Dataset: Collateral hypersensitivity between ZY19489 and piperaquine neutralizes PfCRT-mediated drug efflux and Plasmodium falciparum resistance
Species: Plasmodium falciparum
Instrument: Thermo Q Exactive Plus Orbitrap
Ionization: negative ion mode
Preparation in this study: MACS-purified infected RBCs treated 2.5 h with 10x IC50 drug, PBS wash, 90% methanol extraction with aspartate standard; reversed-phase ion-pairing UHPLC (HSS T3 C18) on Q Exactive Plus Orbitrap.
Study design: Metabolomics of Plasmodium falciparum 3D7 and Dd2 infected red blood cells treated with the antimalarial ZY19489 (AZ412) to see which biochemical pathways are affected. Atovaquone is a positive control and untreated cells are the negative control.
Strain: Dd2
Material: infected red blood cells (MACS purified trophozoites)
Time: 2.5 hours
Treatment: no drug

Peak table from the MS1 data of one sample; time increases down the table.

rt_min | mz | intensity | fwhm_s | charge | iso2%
15.65 | 627.123 | 5.2e5 | 6 | 1 | 5
15.65 | 603.262 | 2.3e5 | 7 | 1 | 7
15.65 | 299.140 | 1.1e5 | 8 | 1 | -
15.65 | 439.159 | 9.5e4 | 8 | 1 | -
15.65 | 396.995 | 7.2e4 | 7 | - | -
15.65 | 463.187 | 6.8e4 | 9 | - | -
15.66 | 595.277 | 1.1e5 | 7 | 1 | 11
15.66 | 300.218 | 9.5e4 | 8 | 1 | -
15.67 | 455.229 | 1.1e5 | 9 | 1 | -
15.68 | 543.965 | 1.8e5 | 5 | 1 | -
15.68 | 697.948 | 1.1e5 | 6 | 1 | -
15.68 | 496.989 | 8.7e4 | 6 | - | -
15.68 | 418.956 | 8.6e4 | 7 | - | -
15.72 | 388.945 | 4.3e5 | 5 | 1 | -
15.72 | 303.193 | 2.8e5 | 11 | 1 | -
15.72 | 286.166 | 2.6e5 | 14 | 1 | -
15.72 | 534.197 | 1.3e5 | 6 | 1 | -
15.72 | 462.898 | 1.3e5 | 8 | - | -
15.72 | 654.905 | 9.3e4 | 5 | - | -
15.72 | 262.122 | 8.4e4 | 6 | - | -
15.73 | 787.943 | 2.9e5 | 5 | 1 | 6
15.73 | 264.982 | 1.3e5 | 4 | - | -
15.73 | 264.942 | 9.9e4 | 7 | - | -
15.73 | 441.920 | 9.2e4 | 8 | - | -
15.74 | 818.853 | 7.0e4 | 5 | - | -
15.75 | 364.877 | 8.5e4 | 6 | 1 | -
15.76 | 552.893 | 5.8e5 | 6 | 1 | 4
15.76 | 362.920 | 3.1e5 | 6 | 1 | -
15.76 | 796.871 | 2.8e5 | 4 | 1 | 8
15.76 | 402.995 | 2.2e5 | 5 | 1 | -
15.76 | 706.876 | 1.9e5 | 5 | 1 | 7
15.76 | 290.949 | 1.3e5 | 5 | - | -
15.76 | 878.073 | 1.2e5 | 4 | 1 | -
15.76 | 538.897 | 1.0e5 | 5 | - | -
15.76 | 934.135 | 7.4e4 | 5 | 1 | -
15.76 | 869.960 | 6.9e4 | 4 | - | -
15.77 | 770.903 | 1.4e5 | 6 | - | -
15.77 | 580.929 | 8.4e4 | 8 | 1 | -
15.77 | 306.192 | 7.0e4 | 15 | 1 | -
15.78 | 282.148 | 4.9e5 | 12 | 1 | 36
15.78 | 504.944 | 3.4e5 | 8 | 1 | -
15.78 | 658.926 | 3.1e5 | 7 | 1 | 5
15.79 | 264.961 | 1.6e5 | 8 | - | -
15.79 | 523.168 | 8.8e4 | 6 | 1 | -
15.80 | 508.977 | 1.0e5 | 6 | 1 | -
15.81 | 350.180 | 9.9e4 | 6 | - | -
15.84 | 744.084 | 3.3e5 | 5 | 1 | 6
15.84 | 989.957 | 7.3e4 | 8 | - | -
15.84 | 793.931 | 6.9e4 | 5 | - | -
15.85 | 547.733 | 1.9e5 | 6 | 2 | -
15.85 | 506.004 | 1.4e5 | 2 | 1 | -
15.85 | 784.150 | 1.3e5 | 5 | 1 | -
15.87 | 357.276 | 8.6e4 | 20 | 1 | -
15.87 | 801.231 | 8.3e4 | 6 | 2 | -
15.88 | 314.234 | 7.8e4 | 8 | - | -
15.88 | 274.130 | 7.1e4 | 8 | - | -
15.89 | 603.956 | 6.2e5 | 7 | 1 | 3
15.90 | 524.961 | 4.9e5 | 6 | 1 | -
15.90 | 778.460 | 2.2e5 | 5 | 1 | -
15.90 | 525.462 | 1.0e5 | 6 | 2 | -
15.90 | 778.962 | 8.1e4 | 6 | - | -
15.91 | 533.948 | 6.9e4 | 7 | 1 | -
15.93 | 506.010 | 2.9e5 | 5 | - | -
15.93 | 620.426 | 2.7e5 | 6 | 1 | -
15.93 | 646.882 | 1.5e5 | 7 | - | -
15.93 | 621.930 | 1.4e5 | 8 | - | -
15.93 | 532.443 | 1.3e5 | 8 | 1 | -
15.93 | 620.928 | 8.5e4 | 6 | 2 | -
15.94 | 987.978 | 1.1e5 | 5 | 1 | -
15.94 | 513.973 | 9.0e4 | 9 | - | -
15.94 | 531.984 | 7.6e4 | 8 | - | -
15.95 | 734.864 | 4.8e5 | 8 | 1 | 5
15.95 | 366.928 | 1.8e5 | 7 | - | -
15.95 | 506.067 | 7.5e4 | 4 | - | -
15.96 | 293.140 | 9.6e4 | 7 | 1 | -
15.97 | 313.130 | 2.7e5 | 7 | 1 | -
15.97 | 373.151 | 2.4e5 | 7 | 1 | -
15.97 | 300.255 | 1.9e5 | 23 | 1 | -
15.97 | 703.935 | 1.1e5 | 12 | - | -
15.97 | 411.396 | 8.7e4 | 12 | 1 | -
15.98 | 502.966 | 8.2e4 | 7 | - | -
16.05 | 392.264 | 1.8e5 | 7 | 1 | 4
16.05 | 391.268 | 8.5e4 | 7 | 1 | 37
16.07 | 415.355 | 2.6e5 | 15 | 1 | 3
16.07 | 266.104 | 8.1e4 | 6 | 1 | -
16.08 | 401.339 | 7.6e4 | 21 | 1 | -
16.11 | 343.261 | 8.9e4 | 15 | 1 | -
16.12 | 347.256 | 1.3e5 | 10 | 1 | -
16.13 | 361.271 | 4.3e5 | 10 | 1 | 2
16.13 | 275.069 | 1.7e5 | 5 | 1 | -
16.13 | 337.227 | 8.9e4 | 10 | 1 | 34
16.13 | 254.067 | 8.9e4 | 6 | - | -
16.15 | 428.132 | 1.4e5 | 8 | 2 | -
16.16 | 256.229 | 2.8e5 | 9 | 1 | -
16.16 | 857.273 | 7.6e4 | 7 | 1 | -
16.17 | 528.237 | 1.4e5 | 7 | 2 | -
16.26 | 343.140 | 4.8e5 | 6 | 1 | -
16.26 | 333.112 | 2.3e5 | 6 | 1 | 33
16.26 | 411.146 | 9.2e4 | 7 | 1 | 22
16.26 | 323.131 | 7.8e4 | 7 | 1 | 23
16.26 | 410.149 | 7.2e4 | 7 | 1 | 15
16.30 | 272.114 | 2.5e5 | 7 | 1 | -
16.30 | 652.212 | 2.3e5 | 7 | 1 | 6
16.37 | 260.187 | 9.2e4 | 22 | 1 | -
16.38 | 340.261 | 7.3e4 | 9 | 1 | -
16.41 | 399.324 | 2.2e5 | 14 | 1 | -
16.41 | 270.208 | 2.1e5 | 10 | 1 | -
16.41 | 356.209 | 1.4e5 | 10 | 1 | -
16.41 | 385.308 | 1.2e5 | 11 | 1 | -
16.43 | 858.845 | 7.8e4 | 6 | 2 | -
16.44 | 268.229 | 1.1e5 | 9 | 1 | -
16.46 | 263.035 | 2.3e5 | 16 | - | -
16.46 | 270.135 | 1.6e5 | 8 | 1 | -
16.46 | 254.213 | 1.3e5 | 9 | 1 | -
16.46 | 306.046 | 8.1e4 | 18 | - | -
16.46 | 348.149 | 8.1e4 | 14 | - | -
16.46 | 260.046 | 7.1e4 | 16 | - | -
16.47 | 262.038 | 3.7e5 | 16 | - | -
16.47 | 261.042 | 2.1e5 | 16 | - | -
16.47 | 302.198 | 2.1e5 | 12 | 1 | -
16.47 | 382.224 | 9.4e4 | 6 | 1 | -
16.47 | 378.229 | 9.3e4 | 6 | 1 | -
16.47 | 475.355 | 8.1e4 | 6 | 1 | -
16.47 | 309.135 | 7.1e4 | 6 | - | -
16.48 | 293.080 | 2.4e5 | 5 | 1 | -
16.48 | 364.214 | 2.1e5 | 6 | 1 | -
16.48 | 577.772 | 8.6e4 | 7 | 2 | -
16.51 | 298.239 | 1.2e5 | 10 | 1 | -
16.51 | 256.120 | 8.0e4 | 20 | - | -
16.52 | 292.139 | 7.3e4 | 6 | - | -
16.52 | 260.151 | 7.1e4 | 28 | - | -
16.53 | 316.141 | 1.2e5 | 10 | 1 | -
16.53 | 428.132 | 9.4e4 | 7 | 2 | -
16.54 | 284.224 | 1.2e5 | 12 | 1 | -
16.55 | 397.308 | 1.6e5 | 10 | 1 | -
16.60 | 415.319 | 1.1e5 | 12 | 1 | -
16.60 | 273.182 | 8.6e4 | 9 | 1 | -
16.61 | 250.182 | 9.2e4 | 9 | 1 | -
16.63 | 594.006 | 1.5e5 | 7 | 1 | -
16.63 | 285.255 | 8.6e4 | 14 | 1 | -
16.66 | 358.224 | 1.1e5 | 17 | 1 | -
16.66 | 432.261 | 8.3e4 | 7 | 1 | -
16.67 | 273.113 | 4.3e5 | 7 | 1 | 17
16.67 | 265.127 | 4.0e5 | 10 | 1 | -
16.67 | 272.117 | 3.2e5 | 8 | 1 | 19
16.67 | 327.199 | 2.8e5 | 6 | 1 | -
16.67 | 264.131 | 1.9e5 | 10 | 1 | 18
16.67 | 388.271 | 1.8e5 | 10 | 1 | -
16.67 | 341.195 | 9.3e4 | 5 | 1 | 11
16.67 | 333.192 | 9.3e4 | 9 | 1 | -
16.67 | 317.120 | 9.2e4 | 8 | 1 | 12
16.67 | 316.124 | 8.7e4 | 8 | - | -
16.67 | 357.049 | 8.5e4 | 8 | - | -
16.67 | 271.121 | 8.1e4 | 8 | - | -
16.67 | 287.129 | 7.4e4 | 9 | - | -
16.71 | 517.423 | 1.6e5 | 8 | 1 | -
16.71 | 446.350 | 7.3e4 | 7 | 1 | -
16.72 | 535.085 | 4.2e5 | 7 | 2 | -
16.74 | 296.187 | 2.6e5 | 8 | 1 | -
16.75 | 392.265 | 1.1e5 | 11 | 1 | -
16.76 | 261.135 | 1.2e5 | 8 | 1 | -
16.80 | 256.156 | 1.5e5 | 9 | 1 | -
16.83 | 360.182 | 1.6e5 | 10 | 1 | 10
16.83 | 359.186 | 1.2e5 | 9 | 1 | 20
16.83 | 300.218 | 1.1e5 | 10 | 1 | -
16.83 | 272.168 | 8.1e4 | 13 | 1 | -
16.83 | 292.177 | 7.2e4 | 10 | - | -
16.84 | 282.148 | 3.5e5 | 9 | 1 | 33
16.85 | 387.287 | 8.6e4 | 10 | 1 | -
16.86 | 300.182 | 7.7e4 | 15 | - | -
16.88 | 287.198 | 3.4e5 | 15 | 1 | -
16.88 | 263.153 | 7.8e4 | 13 | 1 | 31
16.92 | 268.229 | 1.8e5 | 20 | 1 | -
16.95 | 357.313 | 4.4e5 | 26 | 1 | -
16.95 | 393.290 | 8.0e4 | 23 | 1 | 30
17.01 | 259.167 | 3.5e5 | 14 | 1 | -
17.01 | 808.120 | 2.3e5 | 7 | 1 | 5
17.02 | 359.126 | 2.1e5 | 7 | 1 | -
17.03 | 328.250 | 7.0e4 | 10 | 1 | -
17.11 | 413.339 | 1.1e5 | 12 | 1 | -
17.11 | 459.309 | 7.6e4 | 8 | 1 | -
17.12 | 294.133 | 1.4e5 | 8 | 1 | -
17.13 | 317.158 | 3.4e5 | 9 | 1 | 25
17.19 | 302.198 | 3.2e5 | 14 | 1 | -
17.20 | 326.198 | 1.7e5 | 11 | - | -
17.22 | 345.276 | 1.5e5 | 17 | 1 | -
17.25 | 355.261 | 3.8e5 | 10 | 1 | -
17.25 | 285.255 | 1.9e5 | 15 | 1 | -
17.27 | 258.135 | 1.6e5 | 11 | 1 | -
17.32 | 254.140 | 4.1e5 | 7 | 1 | -
17.32 | 268.119 | 2.6e5 | 7 | 1 | -
17.33 | 391.268 | 8.6e4 | 6 | 1 | 31
17.34 | 392.264 | 1.7e5 | 6 | 1 | -
17.34 | 401.339 | 9.8e4 | 19 | 1 | -
17.35 | 404.287 | 8.6e4 | 10 | - | -
17.37 | 434.272 | 7.2e4 | 8 | 1 | -
17.37 | 382.258 | 7.1e4 | 8 | 1 | -
17.38 | 268.192 | 1.2e5 | 9 | 1 | -
17.39 | 459.381 | 7.9e4 | 6 | 1 | -
17.40 | 503.388 | 7.8e4 | 8 | 1 | -
